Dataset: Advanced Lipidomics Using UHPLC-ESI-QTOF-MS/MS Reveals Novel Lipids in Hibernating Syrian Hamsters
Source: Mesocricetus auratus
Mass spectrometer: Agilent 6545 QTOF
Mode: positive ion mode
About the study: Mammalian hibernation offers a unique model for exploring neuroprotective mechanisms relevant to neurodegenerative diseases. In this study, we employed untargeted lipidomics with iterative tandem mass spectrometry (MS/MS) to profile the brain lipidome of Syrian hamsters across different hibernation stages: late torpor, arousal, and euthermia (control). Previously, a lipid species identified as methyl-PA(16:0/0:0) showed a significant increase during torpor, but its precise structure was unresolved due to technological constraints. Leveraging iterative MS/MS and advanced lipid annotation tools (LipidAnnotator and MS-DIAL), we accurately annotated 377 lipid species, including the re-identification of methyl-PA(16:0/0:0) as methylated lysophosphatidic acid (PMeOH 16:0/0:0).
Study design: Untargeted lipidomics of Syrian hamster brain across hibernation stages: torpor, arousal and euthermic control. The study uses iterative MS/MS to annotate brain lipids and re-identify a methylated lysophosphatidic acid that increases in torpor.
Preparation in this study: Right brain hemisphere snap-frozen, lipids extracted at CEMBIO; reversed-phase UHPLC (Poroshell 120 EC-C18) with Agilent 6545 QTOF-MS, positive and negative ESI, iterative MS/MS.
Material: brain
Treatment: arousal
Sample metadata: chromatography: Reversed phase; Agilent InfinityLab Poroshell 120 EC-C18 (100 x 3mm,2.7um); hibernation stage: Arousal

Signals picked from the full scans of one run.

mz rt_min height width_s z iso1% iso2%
985.890 15.01 9.6e2 7 1 81 -
110.084 15.01 9.5e2 20 - - -
439.148 15.01 5.4e2 6 - - -
699.594 15.02 5.5e2 50 - - -
1033.983 15.02 5.5e2 15 1 85 -
948.942 15.04 1.1e3 9 1 46 -
992.964 15.04 6.7e2 13 1 76 -
344.298 15.04 5.8e2 34 - - -
167.964 15.06 5.2e2 7 - - -
697.651 15.06 5.1e2 22 - - -
667.644 15.06 5.0e2 14 - - -
214.982 15.07 6.4e2 28 - - -
240.232 15.07 5.4e2 4 - - -
528.437 15.07 5.2e2 29 - - -
950.895 15.09 5.2e2 31 - - -
850.987 15.09 5.2e2 11 - - -
542.428 15.11 6.2e2 18 - - -
494.566 15.11 5.4e2 27 - - -
399.237 15.11 5.3e2 10 - - -
400.377 15.11 5.2e2 4 - - -
458.324 15.11 5.0e2 9 - - -
361.223 15.12 6.3e2 10 - - -
586.459 15.12 6.0e2 17 - - -
300.289 15.12 5.3e2 17 - - -
198.185 15.14 3.9e3 390 - - -
971.875 15.14 1.1e3 10 1 73 -
110.084 15.14 9.3e2 24 - - -
398.232 15.16 1.0e3 291 - - -
604.976 15.16 5.2e2 30 - - -
1023.891 15.17 8.5e2 31 - - -
283.011 15.17 7.6e2 106 - - -
926.770 15.17 6.7e2 6 - - -
485.440 15.17 6.4e2 35 - - -
177.014 15.17 5.7e2 27 - - -
103.956 15.17 5.4e2 88 - - -
123.091 15.17 5.0e2 13 - - -
925.764 15.19 6.7e2 11 - - -
945.859 15.21 4.3e3 10 1 70 25
878.816 15.21 1.9e3 10 - - -
904.833 15.21 1.3e3 14 - - -
883.772 15.21 8.9e2 8 1 54 -
909.788 15.21 7.4e2 10 - - -
457.288 15.21 6.2e2 109 - - -
228.196 15.21 6.0e2 11 - - -
214.012 15.21 5.3e2 29 - - -
899.748 15.22 8.4e2 9 1 69 -
910.791 15.22 7.3e2 12 - - -
136.112 15.22 5.6e2 37 - - -
320.293 15.22 5.1e2 7 - - -
361.365 15.24 6.3e2 44 - - -
857.756 15.26 2.8e3 9 1 60 23
873.731 15.26 2.7e3 9 1 59 25
240.153 15.26 6.6e2 35 - - -
466.370 15.26 5.1e2 11 - - -
680.480 15.26 5.0e2 13 - - -
702.974 15.26 5.0e2 40 - - -
588.985 15.27 1.1e3 325 - - -
525.015 15.27 6.6e2 132 - - -
469.316 15.27 5.7e2 22 - - -
416.373 15.29 8.0e2 50 - - -
484.384 15.29 6.0e2 37 - - -
379.280 15.29 6.0e2 27 - - -
538.947 15.31 6.0e2 18 - - -
617.004 15.31 5.3e2 9 - - -
131.006 15.32 2.0e3 336 - - -
428.376 15.32 1.1e3 347 - - -
229.002 15.34 5.9e2 9 - - -
453.165 15.34 5.7e2 47 - - -
172.115 15.36 1.2e3 350 - - -
498.400 15.36 6.3e2 118 - - -
737.542 15.36 5.3e2 24 - - -
565.967 15.36 5.0e2 9 - - -
393.008 15.37 9.2e2 228 - - -
239.022 15.37 9.2e2 335 - - -
101.060 15.37 6.2e2 40 - - -
333.299 15.37 5.6e2 35 - - -
1006.977 15.37 5.2e2 8 - - -
183.185 15.37 5.2e2 29 - - -
787.018 15.37 5.1e2 41 - - -
508.456 15.37 5.1e2 13 - - -
142.159 15.37 5.0e2 31 - - -
378.331 15.37 5.0e2 15 - - -
150.127 15.39 6.5e2 46 - - -
466.375 15.39 6.2e2 7 - - -
458.324 15.39 5.1e2 6 - - -
962.955 15.41 6.1e2 13 1 78 -
558.437 15.41 5.9e2 40 - - -
1037.906 15.42 7.0e2 32 - - -
165.138 15.42 6.7e2 56 - - -
157.975 15.42 6.2e2 52 - - -
284.179 15.42 5.9e2 20 - - -
221.117 15.42 5.4e2 26 - - -
300.988 15.44 8.4e2 315 - - -
137.107 15.44 6.4e2 13 - - -
616.466 15.44 5.4e2 5 - - -
667.644 15.46 5.0e2 22 - - -
318.278 15.47 7.2e2 294 - - -
166.123 15.47 6.2e2 12 - - -
361.223 15.47 5.8e2 48 - - -
108.081 15.47 5.6e2 45 - - -
528.410 15.47 5.6e2 35 - - -
774.981 15.47 5.0e2 10 - - -
357.147 15.49 1.5e3 349 - - -
372.321 15.49 7.6e2 130 - - -
449.035 15.49 6.9e2 269 - - -
273.184 15.49 5.6e2 29 - - -
225.134 15.49 5.5e2 9 - - -
270.315 15.49 5.5e2 23 - - -
797.017 15.49 5.4e2 36 - - -
1038.909 15.51 8.7e2 22 - - -
450.341 15.51 8.3e2 338 - - -
485.440 15.51 5.7e2 39 - - -
430.295 15.51 5.0e2 7 - - -
116.107 15.52 7.9e2 60 - - -
829.003 15.52 6.0e2 11 - - -
372.348 15.52 5.9e2 18 - - -
381.340 15.54 6.4e2 262 - - -
114.111 15.56 1.8e3 376 - - -
230.248 15.56 1.1e3 356 - - -
344.299 15.56 5.4e2 10 - - -
286.961 15.56 5.2e2 20 - - -
323.163 15.57 8.6e2 162 - - -
122.096 15.57 6.1e2 48 - - -
123.092 15.57 5.1e2 15 - - -
234.185 15.59 1.3e3 143 - - -
933.860 15.59 9.5e2 22 1 57 -
776.572 15.59 6.5e2 147 - - -
867.818 15.59 6.2e2 21 - - -
440.358 15.59 5.7e2 66 - - -
907.843 15.61 2.6e3 20 1 66 27
586.462 15.61 5.9e2 32 - - -
558.436 15.61 5.6e2 22 - - -
771.024 15.61 5.3e2 9 - - -
226.989 15.62 1.3e3 75 - - -
594.982 15.62 7.6e2 314 - - -
341.228 15.62 5.5e2 16 - - -
523.430 15.62 5.3e2 26 - - -
332.331 15.64 4.3e3 438 - - -
866.812 15.64 1.2e3 22 - - -
409.003 15.64 7.0e2 108 - - -
484.410 15.64 5.5e2 49 - - -
959.876 15.64 5.1e2 18 - - -
184.170 15.66 3.8e3 384 - - -
336.311 15.66 7.5e2 228 - - -
151.122 15.66 6.5e2 67 - - -
256.300 15.66 5.3e2 30 - - -
385.178 15.67 1.5e3 347 - - -
549.971 15.67 6.7e2 174 - - -
228.196 15.67 6.0e2 19 - - -
617.006 15.67 5.8e2 89 - - -
466.369 15.67 5.6e2 36 - - -
521.336 15.67 5.5e2 17 - - -
214.982 15.67 5.4e2 26 - - -
312.362 15.69 1.1e3 346 - - -
599.461 15.69 7.5e2 167 - - -
379.281 15.69 6.9e2 39 - - -
522.953 15.69 6.5e2 154 - - -
773.644 15.69 5.3e2 10 - - -
715.009 15.69 5.3e2 43 - - -
128.126 15.71 1.1e3 11 - - -
528.430 15.71 5.4e2 6 - - -
157.170 15.72 2.3e3 402 - - -
110.084 15.72 9.8e2 9 - - -
976.972 15.74 8.0e2 7 1 85 -
251.185 15.74 6.3e2 75 - - -
355.033 15.74 6.0e2 46 - - -
337.179 15.76 7.0e2 87 - - -
120.984 15.76 5.8e2 63 - - -
453.344 15.76 5.4e2 14 - - -
824.763 15.76 5.0e2 11 - - -
227.001 15.77 9.9e2 9 - - -
742.992 15.77 8.7e2 280 - - -
444.308 15.77 6.2e2 177 - - -
187.031 15.77 5.7e2 25 - - -
341.397 15.77 5.2e2 37 - - -
1052.923 15.77 5.2e2 25 - - -
774.981 15.77 5.2e2 45 - - -
284.179 15.77 5.1e2 17 - - -
607.018 15.79 9.5e2 334 - - -
465.388 15.79 8.6e2 19 - - -
542.428 15.79 5.8e2 7 - - -
467.182 15.79 5.0e2 4 - - -
421.361 15.81 1.1e3 347 - - -
553.371 15.81 5.1e2 7 - - -
838.770 15.81 5.0e2 36 - - -
421.004 15.82 2.0e3 331 - - -
477.030 15.82 6.0e2 46 - - -
370.991 15.84 1.1e3 337 - - -
1051.922 15.84 6.8e2 33 - - -
339.038 15.84 5.9e2 40 - - -
277.147 15.84 5.0e2 10 - - -
413.266 15.86 7.2e2 223 - - -
222.151 15.86 5.1e2 22 - - -
702.981 15.87 5.2e2 8 - - -
620.952 15.87 5.1e2 7 - - -
136.112 15.89 5.6e2 16 - - -
109.101 15.89 5.5e2 12 - - -
697.652 15.89 5.1e2 29 - - -
269.999 15.91 7.7e2 141 - - -
973.890 15.92 8.3e2 19 - - -
